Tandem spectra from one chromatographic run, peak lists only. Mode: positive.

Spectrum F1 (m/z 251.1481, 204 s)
91.0185 97
135.0522 999
136.0549 134
137.0321 182
139.0939 95
191.1216 171
192.1296 91
209.1353 599
219.1166 103
251.1520 150

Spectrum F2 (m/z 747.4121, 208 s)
355.1768 80
357.1927 180
371.1747 157
373.1899 118
385.1900 999
386.1973 205
387.2045 115
397.1922 113
413.1867 271
414.1903 85

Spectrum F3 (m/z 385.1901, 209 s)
105.0405 34
157.0772 38
183.0907 40
323.1531 50
341.1637 34
341.2055 72
367.1773 115
369.1897 39
383.1707 88
385.1897 999

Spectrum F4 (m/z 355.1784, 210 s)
105.0386 91
119.0560 73
131.0584 83
143.0596 81
145.0771 95
195.0956 73
209.1131 71
339.1841 68
353.1649 64
355.1778 999

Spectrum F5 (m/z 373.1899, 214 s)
135.0527 63
143.0588 63
145.0752 69
147.0905 120
149.0689 74
169.0775 65
257.1385 101
329.1645 71
371.1742 118
373.1893 999

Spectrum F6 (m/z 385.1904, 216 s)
119.0549 117
145.0744 95
157.0740 95
175.0864 111
341.1657 232
359.1776 122
367.1789 250
383.1703 127
383.2076 98
385.1893 999

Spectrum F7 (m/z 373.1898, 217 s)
105.0380 45
133.0733 44
143.0589 57
145.0743 48
157.0747 47
171.0932 56
329.1605 111
355.1807 52
371.1741 248
373.1897 999

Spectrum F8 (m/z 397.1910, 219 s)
133.0721 27
145.0735 26
157.0764 45
319.1551 90
337.1668 246
339.1475 40
339.1814 55
357.1967 35
379.1783 73
397.1902 999

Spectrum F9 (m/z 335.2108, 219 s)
105.0377 779
107.0542 608
119.0551 697
131.0577 615
133.0733 897
143.0591 668
145.0744 999
147.0907 618
157.0773 756
159.0917 901

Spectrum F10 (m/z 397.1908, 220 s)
181.0797 123
319.1537 692
320.1604 122
337.1667 941
338.1651 143
339.1827 557
357.1963 146
379.1796 740
380.1798 125
397.1924 999

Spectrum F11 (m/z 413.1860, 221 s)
105.0366 35
119.0552 35
211.1271 50
297.1320 47
309.1697 116
353.1624 919
354.1651 158
355.1761 167
369.1933 50
413.1861 999

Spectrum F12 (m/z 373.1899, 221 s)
105.0373 62
147.0894 67
157.0769 60
169.0821 51
183.0942 57
317.1624 70
329.1592 75
355.1766 96
371.1723 64
373.1900 999

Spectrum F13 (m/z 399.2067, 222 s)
115.9299 16
319.1559 29
337.1665 59
338.1665 16
339.1830 320
340.1848 54
341.1954 39
379.1772 35
397.1884 109
399.2061 999

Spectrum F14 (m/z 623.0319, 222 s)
393.9626 164
413.9710 102
415.9659 94
455.9819 157
475.9886 171
477.9850 285
540.0036 777
541.0071 89
558.0146 260
623.0314 999

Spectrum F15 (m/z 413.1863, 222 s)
159.0923 134
309.1703 132
337.1606 88
351.1454 83
353.1613 741
354.1641 133
355.1795 282
369.1924 77
411.1689 138
413.1873 999

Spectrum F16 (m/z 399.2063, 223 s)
133.0727 16
157.0743 15
181.0779 15
337.1670 76
339.1826 260
340.1876 46
353.1967 17
379.1797 18
397.1902 248
399.2063 999

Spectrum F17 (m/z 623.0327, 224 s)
331.9446 92
393.9633 166
413.9706 95
415.9650 92
455.9830 152
475.9898 170
477.9850 272
540.0036 765
558.0151 242
623.0317 999

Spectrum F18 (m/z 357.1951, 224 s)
131.0572 267
143.0590 233
145.0748 193
157.0745 190
159.0930 181
169.0780 222
183.0936 167
197.1111 205
355.1770 999
357.1926 639

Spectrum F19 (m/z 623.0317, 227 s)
393.9623 190
413.9696 128
415.9665 105
455.9825 164
475.9894 205
477.9850 322
540.0038 858
541.0074 106
558.0150 274
623.0319 999

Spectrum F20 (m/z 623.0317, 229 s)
393.9630 164
413.9696 103
415.9660 103
455.9825 158
475.9892 150
477.9857 282
540.0040 796
541.0065 94
558.0158 235
623.0316 999

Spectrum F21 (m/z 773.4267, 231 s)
339.1835 36
379.1800 40
381.1957 42
397.1909 434
398.1924 103
399.2060 999
400.2093 218
401.2209 60

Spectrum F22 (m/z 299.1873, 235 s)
105.0375 804
119.0543 690
131.0560 748
145.0734 999
147.0901 707
155.0594 674
157.0760 771
169.0771 644
181.0790 638
197.1112 758

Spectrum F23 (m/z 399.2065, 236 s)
159.0919 55
281.1367 124
321.1708 244
339.1818 362
340.1859 56
341.1986 88
381.1966 294
382.1992 53
397.1897 170
399.2063 999

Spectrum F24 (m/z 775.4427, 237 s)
339.1829 36
381.1947 52
397.1909 111
399.2061 999
400.2098 264
401.2194 115

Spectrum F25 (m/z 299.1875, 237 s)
131.0567 896
133.0734 850
143.0589 867
145.0746 968
157.0760 999
171.0928 729
183.0934 805
197.1111 830
253.1781 886
299.1873 790

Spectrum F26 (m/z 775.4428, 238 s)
321.1714 85
339.1825 42
381.1956 148
382.1990 34
385.1912 36
397.1913 99
399.2062 999
400.2089 250
401.2195 112
403.2386 69

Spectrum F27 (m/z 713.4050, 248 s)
339.1822 999
340.1856 225
341.1928 36
397.1906 451
398.1945 116
399.2057 159

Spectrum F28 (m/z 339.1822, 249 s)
105.0377 16
107.0544 16
129.0423 15
131.0589 18
143.0598 22
147.0973 18
155.0608 18
171.0939 18
195.0931 16
339.1820 999

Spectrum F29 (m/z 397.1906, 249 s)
121.0716 81
145.0736 81
157.0748 61
183.0933 81
321.1726 108
337.1659 153
339.1819 353
340.1867 84
381.1977 59
397.1905 999

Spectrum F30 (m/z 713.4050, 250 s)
339.1830 673
340.1851 148
353.1620 331
355.1771 90
385.1902 999
386.1940 192
397.1903 259
398.1936 78
399.2065 295
400.2106 70

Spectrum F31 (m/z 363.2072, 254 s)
143.0588 459
145.0735 526
157.0760 399
159.0923 370
169.0776 521
183.0943 387
185.1102 426
197.1110 999
239.1621 412
257.1746 537

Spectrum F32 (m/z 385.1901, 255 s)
163.0496 94
205.0656 53
275.1096 96
295.0654 295
341.1941 53
353.1611 59
355.1752 40
357.1920 102
383.2092 41
385.1903 999

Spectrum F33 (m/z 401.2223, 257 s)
197.1116 24
323.1860 135
324.1916 23
339.1834 48
341.1990 91
342.2037 20
383.2102 283
384.2148 63
399.2058 57
401.2221 999

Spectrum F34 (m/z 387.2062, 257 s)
129.0417 24
145.0748 30
163.0478 32
177.0646 22
195.0931 31
241.1022 22
275.1114 26
371.1785 26
385.1914 232
387.2066 999

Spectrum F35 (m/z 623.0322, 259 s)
331.9426 72
393.9625 148
413.9705 84
415.9650 108
455.9833 137
475.9891 157
477.9854 280
540.0038 715
558.0155 229
623.0322 999

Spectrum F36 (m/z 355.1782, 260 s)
105.0388 14
131.0561 20
133.0729 21
145.0759 18
159.0903 17
169.0770 16
183.0944 19
195.0964 13
353.1627 31
355.1781 999

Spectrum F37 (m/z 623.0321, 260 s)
331.9427 88
393.9633 143
413.9708 98
415.9661 97
455.9825 143
475.9886 162
477.9851 278
540.0040 773
558.0157 259
623.0322 999

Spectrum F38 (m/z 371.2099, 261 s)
119.0552 29
131.0563 26
145.0744 35
157.0765 25
171.0964 26
173.0714 26
207.0973 30
353.2006 132
369.1940 359
371.2097 999

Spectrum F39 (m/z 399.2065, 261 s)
145.0741 113
321.1711 825
322.1752 151
339.1827 434
340.1846 101
341.1975 100
381.1961 745
382.1987 125
397.1887 104
399.2067 999

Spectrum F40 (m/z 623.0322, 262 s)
393.9625 159
413.9689 94
415.9649 89
455.9816 131
475.9893 160
477.9848 272
540.0041 773
541.0078 89
558.0156 266
623.0318 999

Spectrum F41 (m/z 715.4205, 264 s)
321.1714 51
339.1824 267
340.1858 58
381.1968 65
397.1915 80
399.2065 999
400.2105 229
401.1568 67
401.2181 67
403.2385 45

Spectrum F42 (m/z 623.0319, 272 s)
393.9636 135
413.9705 95
415.9651 85
455.9826 134
475.9890 157
477.9860 279
540.0040 774
541.0057 101
558.0154 229
623.0320 999

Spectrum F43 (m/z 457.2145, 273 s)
133.0730 68
163.0506 53
175.0863 49
293.1762 51
337.1659 811
338.1713 220
397.1903 999
398.1961 262
399.1996 57
457.2147 760

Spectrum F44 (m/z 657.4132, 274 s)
339.1825 528
340.1859 107
341.1983 999
342.2015 215
343.2102 51

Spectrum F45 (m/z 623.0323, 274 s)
393.9625 176
413.9694 99
415.9653 97
455.9831 140
475.9890 163
477.9853 272
540.0035 798
541.0065 92
558.0148 252
623.0322 999

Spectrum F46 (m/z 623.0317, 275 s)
331.9429 76
393.9622 125
413.9708 89
415.9644 80
455.9828 127
475.9890 150
477.9851 231
540.0038 716
558.0143 225
623.0319 999

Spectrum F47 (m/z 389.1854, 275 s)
131.0568 84
133.0729 87
145.0741 86
157.0737 67
195.0948 50
355.1440 54
371.1748 232
387.2117 81
387.2379 88
389.1862 999

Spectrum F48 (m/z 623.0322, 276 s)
393.9630 161
413.9708 100
415.9664 103
455.9821 156
475.9896 176
477.9850 301
540.0036 830
541.0049 99
558.0142 248
623.0320 999

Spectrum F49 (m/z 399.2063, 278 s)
105.0384 36
131.0574 43
133.0735 35
145.0738 44
339.1824 562
340.1855 98
373.1581 41
379.1771 30
397.1909 56
399.2063 999

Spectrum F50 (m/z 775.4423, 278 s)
339.1826 117
397.1906 145
398.1945 39
399.2065 999
400.2097 262
401.2156 47

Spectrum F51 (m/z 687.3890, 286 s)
355.1781 999
356.1815 232
357.1923 188
358.1975 34
369.1945 212
370.1971 42
371.2103 85
373.1902 145
687.3911 32

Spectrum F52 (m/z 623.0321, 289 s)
393.9634 184
413.9709 118
415.9659 111
455.9814 150
475.9888 194
477.9849 310
540.0040 828
541.0071 100
558.0148 289
623.0323 999

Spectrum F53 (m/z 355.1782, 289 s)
107.0535 36
119.0562 36
125.0676 40
131.0577 41
143.0598 35
159.0575 47
159.0921 38
185.1097 40
197.1100 51
355.1778 999

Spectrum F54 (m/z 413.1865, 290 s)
309.1707 21
335.1507 37
353.1622 671
354.1668 141
355.1734 28
413.1860 999

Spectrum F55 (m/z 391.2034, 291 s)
133.0736 568
145.0746 581
147.0536 570
157.0752 491
161.0711 528
163.0508 582
267.1578 810
295.1543 637
313.1683 999
331.1790 978

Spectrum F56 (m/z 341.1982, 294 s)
105.0369 68
145.0734 71
147.0910 48
157.0748 56
159.0925 57
169.0770 47
171.0932 50
197.1114 46
339.1831 86
341.1981 999

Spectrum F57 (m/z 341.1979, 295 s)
93.0365 44
121.0719 62
131.0572 54
143.0567 36
145.0760 50
147.0891 38
161.1090 36
169.0798 40
339.1821 133
341.1981 999

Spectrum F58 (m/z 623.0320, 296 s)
393.9633 133
413.9699 100
415.9660 110
455.9835 155
475.9893 152
477.9854 299
540.0033 763
541.0056 80
558.0154 261
623.0324 999

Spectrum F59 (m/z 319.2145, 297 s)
105.0383 779
107.0542 999
119.0557 856
133.0733 848
143.0593 767
145.0749 904
147.0907 681
159.0915 829
161.0715 668
171.0931 627

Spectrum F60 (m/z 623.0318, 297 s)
331.9436 82
393.9621 160
413.9706 87
415.9654 92
455.9820 134
475.9883 154
477.9853 277
540.0037 723
558.0149 242
623.0311 999

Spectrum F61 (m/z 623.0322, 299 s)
331.9424 98
393.9622 194
413.9705 133
415.9664 123
455.9817 158
475.9899 200
477.9851 333
540.0038 901
558.0154 267
623.0317 999

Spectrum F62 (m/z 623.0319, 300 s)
331.9438 92
393.9639 155
413.9703 105
415.9653 104
455.9826 132
475.9886 163
477.9853 290
540.0040 770
558.0155 257
623.0319 999

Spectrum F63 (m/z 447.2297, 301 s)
331.1869 49
343.1816 70
371.1803 683
372.1828 152
385.1893 48
385.2268 219
387.2009 55
389.1937 156
445.2478 128
447.2282 999

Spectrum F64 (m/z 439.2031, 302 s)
251.1629 124
297.1710 100
319.1566 163
361.1517 104
377.1981 200
379.1796 999
380.1822 233
381.1961 112
437.2231 183
439.2043 452

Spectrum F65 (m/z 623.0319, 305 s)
331.9427 93
393.9628 155
413.9712 94
415.9648 105
455.9821 126
475.9894 155
477.9843 251
540.0035 731
558.0150 248
623.0317 999

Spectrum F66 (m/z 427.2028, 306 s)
239.1620 38
295.1567 31
367.1786 999
368.1817 194
369.1842 33
385.1898 39
427.2026 654

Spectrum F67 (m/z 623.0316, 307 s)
393.9637 146
413.9706 100
415.9665 91
455.9824 134
475.9895 161
477.9858 274
540.0043 745
541.0065 84
558.0148 232
623.0317 999

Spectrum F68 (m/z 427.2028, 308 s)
159.0911 40
183.0910 41
239.1628 30
267.1572 32
367.1791 999
368.1814 237
369.1874 41
385.1906 42
427.2023 625

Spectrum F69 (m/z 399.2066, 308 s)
115.0552 28
133.0719 14
145.0755 12
337.1672 17
339.1819 190
340.1875 42
341.1922 17
357.1927 14
397.1902 55
399.2062 999

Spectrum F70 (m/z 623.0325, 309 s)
393.9626 157
413.9705 108
415.9649 99
455.9837 153
475.9895 178
477.9850 293
540.0040 836
541.0065 87
558.0157 260
623.0322 999

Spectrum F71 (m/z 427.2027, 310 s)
335.1517 32
367.1789 999
368.1823 244
369.1861 33
427.2023 535

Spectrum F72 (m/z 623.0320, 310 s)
331.9420 83
393.9632 164
413.9701 103
415.9670 97
455.9825 135
475.9900 158
477.9851 306
540.0038 767
558.0154 244
623.0314 999

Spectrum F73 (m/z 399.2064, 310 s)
337.1667 242
338.1710 72
339.1824 153
341.1960 44
356.1792 32
397.1905 948
399.2065 999

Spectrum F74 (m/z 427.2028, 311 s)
239.1625 38
335.1506 31
367.1787 999
368.1824 221
369.1849 37
427.2028 745

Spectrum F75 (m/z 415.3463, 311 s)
70.0271 173
115.0561 999
116.0405 331
116.0573 82
133.0708 111
141.0392 66
158.0559 84
379.3226 104
380.3086 90
398.3241 86

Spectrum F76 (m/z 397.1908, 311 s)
105.0383 51
119.0553 60
121.0712 57
159.0919 49
337.1665 411
338.1732 78
339.1825 860
340.1913 80
355.1774 88
397.1909 999

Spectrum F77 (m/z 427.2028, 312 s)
239.1618 32
367.1788 945
368.1825 219
369.1862 33
427.2026 999

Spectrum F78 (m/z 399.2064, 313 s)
105.0376 14
107.0536 18
147.0537 14
337.1657 109
338.1696 22
339.1817 143
340.1875 20
341.1938 13
397.1906 31
399.2059 999

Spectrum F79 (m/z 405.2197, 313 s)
143.0583 379
145.0746 366
169.0771 372
183.0939 600
197.1111 487
239.1618 999
267.1580 804
285.1701 521
295.1546 657
313.1660 408

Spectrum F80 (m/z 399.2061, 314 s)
107.0537 34
117.0390 36
119.0553 42
135.0525 52
157.0765 21
163.0510 44
337.1665 438
338.1699 104
339.1806 67
399.2066 999

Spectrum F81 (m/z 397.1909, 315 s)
105.0377 56
107.0540 64
117.0397 76
119.0553 130
135.0528 147
163.0510 97
337.1664 999
338.1695 178
339.1785 100
397.1917 58

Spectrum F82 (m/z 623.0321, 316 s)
393.9640 150
413.9693 105
415.9651 109
455.9832 140
475.9888 142
477.9848 269
540.0038 765
541.0067 90
558.0147 216
623.0322 999

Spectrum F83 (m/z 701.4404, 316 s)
327.2184 999
328.2230 174
337.1662 866
338.1721 186
385.1908 215
397.1906 599
398.1939 183
399.2072 825
400.2098 176
699.3900 273

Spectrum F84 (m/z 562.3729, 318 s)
104.0750 586
105.0786 41
132.0736 222
178.0848 78
562.3719 999

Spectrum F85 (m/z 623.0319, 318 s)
393.9626 172
413.9695 116
415.9655 96
455.9828 130
475.9900 175
477.9859 300
540.0040 820
541.0072 88
558.0154 265
623.0318 999

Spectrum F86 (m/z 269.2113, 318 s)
119.0558 639
143.0594 588
145.0745 664
157.0760 999
159.0925 774
171.0925 701
185.1094 609
199.1274 628
213.1436 719
269.2112 789

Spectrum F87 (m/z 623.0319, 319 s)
393.9629 159
413.9703 100
415.9651 120
455.9824 133
475.9904 172
477.9852 298
540.0033 812
541.0068 93
558.0143 247
623.0320 999

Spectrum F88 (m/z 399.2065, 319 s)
119.0544 7
121.0708 9
145.0768 7
157.0763 8
337.1660 27
339.1823 218
340.1858 39
341.1935 16
397.1897 62
399.2062 999

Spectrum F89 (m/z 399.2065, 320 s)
337.1678 9
339.1826 247
340.1863 48
341.1914 11
397.1897 25
399.2064 999

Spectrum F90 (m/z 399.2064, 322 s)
121.0713 9
339.1827 244
340.1860 48
341.1895 8
399.2068 999

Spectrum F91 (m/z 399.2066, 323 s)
121.0714 9
339.1824 268
340.1863 49
341.1910 11
399.2062 999

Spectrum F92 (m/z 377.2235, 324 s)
105.0379 500
107.0542 462
121.0711 506
131.0569 470
145.0740 467
147.0898 639
159.0926 741
171.0930 440
173.1085 474
337.1661 999

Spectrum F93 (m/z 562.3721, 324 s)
104.0749 583
105.0784 36
132.0738 191
562.3719 999

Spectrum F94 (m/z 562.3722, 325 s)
104.0748 635
105.0778 45
132.0739 227
562.3717 999

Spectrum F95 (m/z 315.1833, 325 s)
105.0379 999
119.0555 942
121.0709 615
131.0572 713
133.0727 909
143.0592 700
145.0750 727
147.0900 852
157.0767 709
159.0910 743

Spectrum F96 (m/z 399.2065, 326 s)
93.0365 13
119.0575 17
159.0894 14
337.1670 28
339.1810 115
340.1877 23
341.1947 20
371.1466 12
397.1894 52
399.2064 999

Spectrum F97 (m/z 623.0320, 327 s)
393.9615 160
413.9690 110
415.9651 125
455.9835 172
475.9892 166
477.9855 291
540.0037 787
541.0076 92
558.0154 267
623.0319 999

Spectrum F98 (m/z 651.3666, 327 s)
295.1906 62
337.1671 999
338.1709 173
339.1831 914
340.1851 87
341.2002 63
345.2308 55
611.4055 403
612.4100 69
637.3881 98

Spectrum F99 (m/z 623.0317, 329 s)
331.9426 99
393.9620 150
413.9709 105
415.9654 105
455.9818 138
475.9887 172
477.9848 284
540.0038 767
558.0147 256
623.0317 999

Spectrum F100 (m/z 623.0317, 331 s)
331.9428 95
393.9623 174
413.9705 106
415.9646 110
455.9828 142
475.9895 186
477.9853 310
540.0031 786
558.0154 249
623.0318 999

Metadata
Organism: Sarcophyton glaucum
Acquired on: maXis
Preparation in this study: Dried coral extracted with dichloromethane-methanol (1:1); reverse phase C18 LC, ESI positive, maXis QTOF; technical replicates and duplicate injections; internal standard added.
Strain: S. glaucum clade F
Method: C18 reverse phase, ESI positive, maXis
Latitude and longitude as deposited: 7.18 N, 134.36 E
Setting: Wonder Channel
Material: soft coral crude extract
Extract: dichloromethane-methanol (1:1)
Title: Sarcophyton coral samples from Palau
Keywords: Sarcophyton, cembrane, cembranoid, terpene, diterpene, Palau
